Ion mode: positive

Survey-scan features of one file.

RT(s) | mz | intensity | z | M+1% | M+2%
228 | 115.965 | 1.3e1 | - | - | -
228 | 339.541 | 9.1e0 | - | - | -
228 | 366.191 | 8.1e0 | - | - | -
228 | 1214.190 | 6.4e1 | - | - | -
228 | 608.086 | 5.4e1 | - | - | -
228 | 1215.177 | 5.3e1 | - | - | -
228 | 1741.399 | 2.3e1 | - | - | -
229 | 579.119 | 6.8e1 | - | - | -
229 | 680.043 | 5.4e1 | - | - | -
229 | 597.126 | 3.7e1 | - | - | -
229 | 1216.197 | 2.3e1 | - | - | -
229 | 318.018 | 2.0e1 | - | - | -
229 | 145.927 | 1.2e1 | - | - | -
231 | 406.154 | 6.7e1 | - | - | -
231 | 635.067 | 5.3e1 | - | - | -
231 | 607.589 | 3.6e1 | - | - | -
231 | 608.593 | 3.4e1 | - | - | -
232 | 1184.246 | 2.0e1 | 1 | 67 | -
232 | 461.096 | 1.5e1 | - | - | -
232 | 579.131 | 5.7e1 | - | - | -
232 | 680.051 | 4.3e1 | - | - | -
232 | 1741.365 | 2.7e1 | - | - | -
232 | 207.124 | 1.4e1 | - | - | -
232 | 112.012 | 1.3e1 | - | - | -
232 | 1764.299 | 1.1e1 | - | - | -
232 | 158.004 | 1.1e1 | - | - | -
233 | 599.583 | 2.7e1 | - | - | -
233 | 171.991 | 1.1e1 | - | - | -
233 | 1146.280 | 3.9e1 | - | - | -
233 | 568.517 | 2.2e1 | - | - | -
233 | 595.153 | 1.6e1 | - | - | -
234 | 111.977 | 1.1e1 | - | - | -
235 | 209.146 | 3.6e1 | - | - | -
235 | 1276.209 | 5.9e1 | - | - | -
236 | 667.060 | 4.2e1 | - | - | -
236 | 662.047 | 1.7e1 | - | - | -
236 | 668.077 | 1.5e1 | - | - | -
236 | 159.954 | 8.8e0 | - | - | -
237 | 515.129 | 6.6e1 | - | - | -
237 | 110.015 | 1.2e1 | - | - | -
237 | 179.060 | 9.1e0 | - | - | -
238 | 422.156 | 4.8e1 | - | - | -
238 | 757.194 | 4.4e1 | - | - | -
238 | 640.255 | 2.6e1 | - | - | -
238 | 727.180 | 2.4e1 | - | - | -
238 | 177.051 | 1.2e1 | - | - | -
238 | 102.012 | 9.1e0 | - | - | -
240 | 111.017 | 2.6e1 | - | - | -
242 | 111.015 | 3.2e1 | - | - | -
242 | 388.037 | 1.7e1 | - | - | -
242 | 112.015 | 9.1e0 | - | - | -
243 | 652.792 | 5.1e1 | - | - | -
243 | 660.786 | 1.2e1 | - | - | -
243 | 114.970 | 9.1e0 | - | - | -
243 | 115.965 | 8.1e0 | - | - | -
244 | 665.058 | 1.7e1 | - | - | -
244 | 619.061 | 2.3e1 | - | - | -
245 | 293.062 | 2.6e1 | - | - | -
246 | 433.106 | 1.0e1 | - | - | -
246 | 102.010 | 9.1e0 | - | - | -
247 | 431.084 | 4.3e1 | - | - | -
247 | 151.035 | 3.8e1 | - | - | -
247 | 186.951 | 3.2e1 | - | - | -
248 | 465.080 | 1.7e1 | - | - | -
248 | 1035.198 | 9.5e0 | - | - | -
249 | 774.183 | 3.6e1 | - | - | -
249 | 1066.157 | 9.1e0 | - | - | -
249 | 603.096 | 2.9e1 | - | - | -
249 | 130.007 | 9.1e0 | - | - | -
250 | 592.089 | 4.9e1 | 2 | 62 | -
250 | 567.334 | 3.3e1 | - | - | -
250 | 619.065 | 6.3e1 | - | - | -
250 | 664.055 | 6.0e1 | 1 | 62 | -
250 | 591.600 | 2.9e1 | - | - | -
250 | 660.078 | 1.5e1 | - | - | -
252 | 130.961 | 4.5e1 | - | - | -
252 | 141.954 | 3.5e1 | - | - | -
253 | 597.159 | 2.9e1 | - | - | -
253 | 757.183 | 2.8e1 | - | - | -
253 | 112.010 | 1.4e1 | - | - | -
253 | 758.219 | 1.2e1 | - | - | -
254 | 128.948 | 3.9e1 | - | - | -
255 | 114.972 | 1.2e1 | - | - | -
255 | 112.015 | 1.1e1 | - | - | -
256 | 110.014 | 1.0e1 | - | - | -
257 | 945.628 | 2.0e1 | - | - | -
257 | 1244.221 | 5.5e1 | - | - | -
257 | 648.567 | 2.1e1 | - | - | -
257 | 567.529 | 8.1e0 | - | - | -
258 | 651.070 | 5.9e1 | - | - | -
258 | 552.305 | 3.3e1 | - | - | -
258 | 622.094 | 8.1e0 | - | - | -
259 | 112.955 | 1.5e1 | - | - | -
260 | 141.957 | 2.7e1 | - | - | -
260 | 918.362 | 9.1e0 | - | - | -
261 | 481.220 | 6.6e1 | - | - | -
261 | 111.968 | 9.2e0 | - | - | -
261 | 100.505 | 9.1e0 | - | - | -
261 | 114.969 | 1.0e1 | - | - | -
263 | 179.067 | 6.6e1 | - | - | -
263 | 756.175 | 6.0e1 | - | - | -
263 | 566.140 | 5.1e1 | - | - | -
263 | 406.051 | 2.7e1 | - | - | -
263 | 518.204 | 2.4e1 | - | - | -
264 | 337.053 | 2.6e1 | - | - | -
265 | 819.171 | 5.6e1 | - | - | -
265 | 841.103 | 4.5e1 | - | - | -
265 | 1464.258 | 4.2e1 | - | - | -
265 | 1271.287 | 3.2e1 | - | - | -
265 | 1305.240 | 2.5e1 | - | - | -
265 | 1926.365 | 1.1e1 | - | - | -
266 | 663.116 | 3.4e1 | - | - | -
266 | 801.169 | 3.3e1 | - | - | -
266 | 373.233 | 1.9e1 | - | - | -
266 | 111.980 | 8.8e0 | - | - | -
266 | 219.096 | 2.7e1 | - | - | -
266 | 340.040 | 2.3e1 | - | - | -
266 | 177.050 | 1.0e1 | - | - | -
267 | 145.929 | 1.8e1 | - | - | -
267 | 579.160 | 3.8e1 | - | - | -
268 | 141.954 | 2.7e1 | - | - | -
268 | 114.965 | 8.1e0 | - | - | -
268 | 611.150 | 3.2e1 | - | - | -
269 | 593.131 | 2.3e1 | - | - | -
269 | 169.969 | 1.2e1 | - | - | -
269 | 570.109 | 8.9e0 | - | - | -
269 | 117.930 | 8.2e0 | - | - | -
270 | 186.953 | 3.6e1 | - | - | -
270 | 157.999 | 1.6e1 | - | - | -
271 | 113.961 | 5.3e1 | - | - | -
271 | 143.952 | 8.1e0 | - | - | -
272 | 596.151 | 6.2e1 | - | - | -
272 | 111.018 | 3.5e1 | - | - | -
272 | 110.016 | 1.4e1 | - | - | -
272 | 139.987 | 9.1e0 | - | - | -
273 | 279.162 | 4.8e1 | - | - | -
273 | 128.946 | 4.9e1 | - | - | -
273 | 577.142 | 2.1e1 | - | - | -
275 | 141.957 | 3.5e1 | - | - | -
276 | 789.216 | 1.6e1 | - | - | -
276 | 112.014 | 1.3e1 | - | - | -
276 | 565.156 | 1.0e1 | - | - | -
277 | 169.974 | 1.5e1 | - | - | -
277 | 462.260 | 1.4e1 | - | - | -
278 | 130.967 | 5.3e1 | - | - | -
279 | 163.123 | 1.7e1 | - | - | -
279 | 554.212 | 1.6e1 | - | - | -
280 | 341.133 | 6.9e1 | - | - | -
280 | 538.217 | 5.1e1 | - | - | -
281 | 609.169 | 3.9e1 | 1 | 40 | -
281 | 789.188 | 2.2e1 | - | - | -
281 | 521.183 | 1.7e1 | - | - | -
281 | 148.048 | 1.4e1 | - | - | -
281 | 110.017 | 1.2e1 | - | - | -
281 | 595.154 | 6.7e1 | - | - | -
281 | 186.953 | 3.0e1 | - | - | -
281 | 597.182 | 8.1e0 | - | - | -
282 | 111.018 | 3.8e1 | - | - | -
282 | 165.053 | 9.0e0 | - | - | -
282 | 360.142 | 1.2e1 | - | - | -
282 | 546.106 | 8.1e0 | - | - | -
283 | 130.962 | 5.6e1 | - | - | -
283 | 465.125 | 2.2e1 | - | - | -
283 | 139.974 | 9.1e0 | - | - | -
284 | 111.981 | 2.0e1 | - | - | -
284 | 287.046 | 9.1e0 | - | - | -
285 | 114.967 | 1.2e1 | - | - | -
286 | 113.961 | 5.7e1 | - | - | -
286 | 595.145 | 4.8e1 | - | - | -
286 | 480.117 | 2.2e1 | - | - | -
286 | 102.011 | 1.2e1 | - | - | -
286 | 131.963 | 8.1e0 | - | - | -
287 | 112.014 | 1.9e1 | - | - | -
287 | 154.986 | 8.1e0 | - | - | -
288 | 100.508 | 1.1e1 | - | - | -
289 | 128.948 | 5.5e1 | - | - | -
290 | 141.953 | 3.1e1 | - | - | -
290 | 758.331 | 1.6e1 | - | - | -
291 | 147.039 | 5.0e1 | - | - | -
291 | 171.986 | 9.1e0 | - | - | -
291 | 156.964 | 9.1e0 | - | - | -
291 | 855.123 | 5.6e1 | - | - | -
291 | 806.897 | 1.2e1 | - | - | -
292 | 763.168 | 5.5e1 | - | - | -
292 | 1626.283 | 1.9e1 | - | - | -
292 | 169.975 | 1.4e1 | - | - | -
292 | 776.477 | 1.1e1 | - | - | -
292 | 795.121 | 4.8e1 | - | - | -
292 | 177.050 | 4.8e1 | - | - | -
292 | 678.073 | 3.6e1 | - | - | -
292 | 648.067 | 3.0e1 | - | - | -
292 | 1565.282 | 2.8e1 | - | - | -
293 | 797.648 | 3.9e1 | - | - | -
293 | 624.262 | 2.3e1 | - | - | -
293 | 810.130 | 1.7e1 | 1 | 41 | -
293 | 812.658 | 1.6e1 | - | - | -
293 | 145.930 | 1.1e1 | - | - | -
293 | 1210.222 | 8.1e0 | - | - | -
294 | 479.095 | 1.0e1 | - | - | -
294 | 385.122 | 4.5e1 | - | - | -
294 | 141.959 | 2.6e1 | - | - | -
295 | 157.998 | 1.9e1 | - | - | -
295 | 348.068 | 1.6e1 | - | - | -
295 | 509.119 | 4.9e1 | 1 | 22 | -
295 | 186.950 | 3.3e1 | - | - | -
295 | 143.954 | 1.0e1 | - | - | -
297 | 225.076 | 2.0e1 | - | - | -
297 | 207.060 | 5.2e1 | - | - | -
297 | 128.948 | 5.2e1 | - | - | -
297 | 717.176 | 1.6e1 | - | - | -
298 | 595.151 | 4.6e1 | - | - | -
298 | 169.978 | 1.6e1 | - | - | -
299 | 114.968 | 1.2e1 | - | - | -
299 | 154.981 | 1.1e1 | - | - | -
299 | 182.185 | 4.2e1 | - | - | -
299 | 100.506 | 9.1e0 | - | - | -
300 | 145.919 | 1.2e1 | - | - | -
300 | 700.174 | 3.6e1 | - | - | -
301 | 110.017 | 1.5e1 | - | - | -
301 | 115.962 | 1.5e1 | - | - | -
301 | 141.957 | 3.2e1 | - | - | -
301 | 515.175 | 1.9e1 | - | - | -
302 | 594.250 | 5.0e1 | - | - | -
302 | 111.985 | 2.1e1 | - | - | -
302 | 738.097 | 1.6e1 | - | - | -
302 | 112.955 | 1.6e1 | - | - | -
303 | 111.015 | 4.6e1 | - | - | -
303 | 209.151 | 2.7e1 | - | - | -
303 | 569.300 | 2.5e1 | - | - | -
303 | 534.204 | 1.6e1 | - | - | -
303 | 341.123 | 8.5e0 | - | - | -
304 | 569.794 | 1.7e1 | - | - | -
305 | 100.507 | 1.5e1 | - | - | -
305 | 580.150 | 1.0e1 | - | - | -
305 | 102.017 | 8.3e0 | - | - | -
306 | 509.123 | 2.6e1 | - | - | -
306 | 112.955 | 1.4e1 | - | - | -
307 | 163.054 | 8.5e0 | - | - | -
308 | 154.982 | 9.9e0 | - | - | -
308 | 139.985 | 9.1e0 | - | - | -
308 | 553.251 | 9.1e0 | - | - | -
309 | 594.247 | 3.4e1 | - | - | -
310 | 801.208 | 6.3e1 | - | - | -
311 | 112.010 | 2.1e1 | - | - | -
311 | 145.929 | 1.8e1 | - | - | -
311 | 114.969 | 1.5e1 | - | - | -
311 | 141.958 | 3.3e1 | - | - | -
312 | 186.952 | 3.6e1 | - | - | -
312 | 110.014 | 2.2e1 | - | - | -
313 | 112.949 | 1.2e1 | - | - | -
313 | 112.956 | 1.9e1 | - | - | -
313 | 169.973 | 1.3e1 | - | - | -
314 | 115.957 | 1.1e1 | - | - | -
314 | 341.117 | 1.0e1 | - | - | -
315 | 741.183 | 1.8e1 | - | - | -
315 | 143.960 | 1.1e1 | - | - | -
315 | 451.993 | 8.1e0 | - | - | -
316 | 171.994 | 9.1e0 | - | - | -
318 | 525.109 | 2.9e1 | - | - | -
318 | 354.090 | 2.6e1 | - | - | -
318 | 117.936 | 1.1e1 | - | - | -
318 | 1532.289 | 1.8e1 | - | - | -
319 | 1499.348 | 1.3e1 | - | - | -
319 | 171.990 | 1.1e1 | - | - | -
319 | 111.981 | 1.9e1 | - | - | -
319 | 143.951 | 9.1e0 | - | - | -
320 | 128.948 | 5.4e1 | - | - | -
320 | 606.045 | 9.1e0 | - | - | -
320 | 102.012 | 8.1e0 | - | - | -
320 | 507.102 | 3.6e1 | 1 | 50 | -
321 | 112.013 | 2.2e1 | - | - | -
322 | 195.130 | 2.2e1 | - | - | -
323 | 801.180 | 1.3e1 | - | - | -
323 | 836.239 | 1.0e1 | - | - | -
324 | 837.271 | 1.1e1 | - | - | -
325 | 128.949 | 6.0e1 | - | - | -
325 | 185.107 | 1.5e1 | - | - | -
325 | 236.940 | 8.1e0 | - | - | -
325 | 520.216 | 3.3e1 | - | - | -
326 | 154.988 | 1.0e1 | - | - | -
326 | 775.207 | 1.0e1 | - | - | -
327 | 149.017 | 1.4e1 | - | - | -
327 | 741.187 | 1.0e1 | - | - | -
327 | 145.929 | 2.5e1 | - | - | -
328 | 659.182 | 5.0e1 | - | - | -
330 | 158.000 | 1.6e1 | - | - | -
331 | 744.186 | 4.7e1 | - | - | -
331 | 111.980 | 2.6e1 | - | - | -
331 | 143.956 | 1.2e1 | - | - | -
331 | 186.952 | 4.9e1 | - | - | -
332 | 755.248 | 2.7e1 | - | - | -
332 | 100.507 | 1.8e1 | - | - | -
333 | 177.051 | 1.4e1 | - | - | -
333 | 114.968 | 1.4e1 | - | - | -
333 | 715.181 | 2.4e1 | - | - | -
334 | 112.952 | 1.5e1 | - | - | -
334 | 130.963 | 6.3e1 | 1 | 13 | -
335 | 159.963 | 1.0e1 | - | - | -
337 | 141.960 | 3.6e1 | - | - | -
338 | 114.962 | 1.1e1 | - | - | -
338 | 169.974 | 1.5e1 | - | - | -
339 | 156.965 | 1.3e1 | - | - | -
339 | 303.889 | 9.1e0 | - | - | -
339 | 149.950 | 8.1e0 | - | - | -
340 | 159.958 | 1.6e1 | - | - | -
340 | 115.957 | 1.8e1 | - | - | -
341 | 799.202 | 9.3e0 | - | - | -
342 | 100.507 | 1.2e1 | - | - | -
342 | 741.180 | 1.2e1 | - | - | -
342 | 145.922 | 1.3e1 | - | - | -
342 | 331.079 | 8.1e0 | - | - | -
343 | 111.983 | 2.3e1 | - | - | -
343 | 113.015 | 9.0e0 | - | - | -
344 | 115.963 | 2.1e1 | - | - | -
344 | 171.984 | 1.2e1 | - | - | -
345 | 691.191 | 3.0e1 | - | - | -
345 | 112.515 | 9.1e0 | - | - | -
345 | 142.960 | 1.1e1 | - | - | -
345 | 102.008 | 1.0e1 | - | - | -
346 | 771.204 | 3.4e1 | - | - | -
346 | 159.958 | 1.4e1 | - | - | -
347 | 213.145 | 3.3e1 | - | - | -
347 | 111.977 | 1.5e1 | - | - | -
348 | 186.951 | 4.0e1 | - | - | -
348 | 258.883 | 8.6e0 | - | - | -
349 | 579.130 | 5.0e1 | - | - | -
349 | 126.964 | 9.1e0 | - | - | -
349 | 331.201 | 8.1e0 | - | - | -
350 | 112.013 | 2.2e1 | - | - | -
350 | 145.926 | 2.1e1 | - | - | -
351 | 558.153 | 3.5e1 | - | - | -
351 | 115.960 | 1.5e1 | - | - | -
352 | 186.952 | 3.3e1 | - | - | -
353 | 113.961 | 6.7e1 | - | - | -
353 | 775.183 | 1.4e1 | - | - | -
354 | 171.144 | 1.5e1 | - | - | -
354 | 237.951 | 2.9e1 | - | - | -
355 | 110.013 | 1.5e1 | - | - | -
355 | 117.934 | 9.1e0 | - | - | -
355 | 139.033 | 2.8e1 | - | - | -
355 | 139.988 | 1.3e1 | - | - | -
355 | 143.953 | 1.1e1 | - | - | -
356 | 1285.357 | 1.2e1 | - | - | -
357 | 158.000 | 1.7e1 | - | - | -
357 | 154.984 | 1.1e1 | - | - | -
357 | 111.982 | 1.7e1 | - | - | -
357 | 689.175 | 1.1e1 | - | - | -
357 | 139.981 | 9.1e0 | - | - | -
358 | 169.974 | 1.6e1 | - | - | -
359 | 1465.349 | 1.6e1 | - | - | -
360 | 1292.975 | 8.1e0 | - | - | -
361 | 258.878 | 9.7e0 | - | - | -
361 | 186.951 | 4.9e1 | - | - | -
361 | 169.968 | 1.1e1 | - | - | -
361 | 241.877 | 8.9e0 | - | - | -
361 | 114.965 | 8.2e0 | - | - | -
362 | 699.178 | 3.7e1 | - | - | -
362 | 111.977 | 2.2e1 | - | - | -
364 | 111.983 | 2.1e1 | - | - | -
364 | 659.190 | 3.4e1 | - | - | -
365 | 775.197 | 2.5e1 | - | - | -
365 | 169.973 | 1.8e1 | - | - | -
365 | 182.981 | 1.0e1 | - | - | -
365 | 110.016 | 1.6e1 | - | - | -
366 | 331.074 | 1.5e1 | - | - | -
368 | 156.968 | 1.2e1 | - | - | -
368 | 689.196 | 5.0e1 | - | - | -
368 | 186.954 | 4.1e1 | - | - | -
368 | 241.882 | 1.0e1 | - | - | -
370 | 143.962 | 1.0e1 | - | - | -
371 | 154.986 | 1.3e1 | - | - | -
371 | 115.962 | 1.9e1 | - | - | -
374 | 557.156 | 2.5e1 | - | - | -
375 | 110.013 | 2.0e1 | - | - | -
376 | 186.949 | 4.6e1 | - | - | -
376 | 258.877 | 1.3e1 | - | - | -
376 | 117.930 | 9.3e0 | - | - | -
376 | 171.991 | 1.3e1 | - | - | -
377 | 169.972 | 1.4e1 | - | - | -
378 | 430.118 | 4.1e1 | - | - | -
378 | 100.506 | 1.5e1 | - | - | -
378 | 241.881 | 1.2e1 | - | - | -
379 | 399.189 | 2.9e1 | - | - | -
379 | 156.963 | 1.1e1 | - | - | -
379 | 179.138 | 2.6e1 | - | - | -
379 | 157.997 | 1.5e1 | - | - | -
379 | 169.977 | 1.4e1 | - | - | -
380 | 111.980 | 2.7e1 | - | - | -
380 | 481.302 | 1.5e1 | - | - | -
380 | 114.968 | 1.2e1 | - | - | -
382 | 154.986 | 1.7e1 | - | - | -
382 | 115.961 | 1.7e1 | - | - | -
383 | 143.957 | 1.2e1 | - | - | -
384 | 778.205 | 2.6e1 | - | - | -
384 | 832.136 | 1.4e1 | - | - | -
384 | 817.202 | 1.3e1 | - | - | -
384 | 112.954 | 2.1e1 | - | - | -
384 | 600.319 | 1.0e1 | - | - | -
385 | 873.153 | 5.6e1 | 1 | 54 | -
385 | 447.202 | 1.1e1 | - | - | -
